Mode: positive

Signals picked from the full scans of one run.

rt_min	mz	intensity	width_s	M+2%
3.68	737.405	7.3e3	3	-
3.68	737.235	5.4e3	2	-
3.68	884.879	5.0e3	2	-
3.68	884.479	5.0e3	2	-
3.68	885.280	2.2e3	2	-
3.69	884.676	5.9e3	2	-
3.69	218.151	5.7e3	18	-
3.69	61.008	4.6e3	90	-
3.69	885.081	3.4e3	2	-
3.69	260.925	2.1e3	23	-
3.69	784.580	2.3e3	8	-
3.70	218.977	3.4e3	4	-
3.70	522.999	2.9e3	1	-
3.71	104.008	2.3e3	97	-
3.71	703.575	2.2e3	19	-
3.71	165.046	6.4e3	143	-
3.72	229.142	2.5e3	3	-
3.72	537.675	2.3e3	2	-
3.72	169.045	3.2e3	11	-
3.72	539.325	2.2e3	2	-
3.73	239.966	8.1e3	5	-
3.73	282.903	3.2e3	6	-
3.73	552.353	2.2e3	2	-
3.74	554.002	2.0e3	1	-
3.74	229.139	2.4e3	11	-
3.75	158.961	7.0e3	142	-
3.75	257.975	4.0e3	8	-
3.75	337.226	2.8e3	2	-
3.75	282.195	2.6e3	2	-
3.75	780.539	2.1e3	4	-
3.75	249.915	2.0e3	5	-
3.75	716.682	2.0e3	2	-
3.75	567.026	2.2e3	2	-
3.76	126.989	4.4e3	12	-
3.76	264.121	2.7e3	2	-
3.76	236.073	2.7e3	7	-
3.76	326.084	2.6e3	2	-
3.76	255.010	3.1e3	43	-
3.76	759.569	3.0e3	9	-
3.76	289.926	2.2e3	36	-
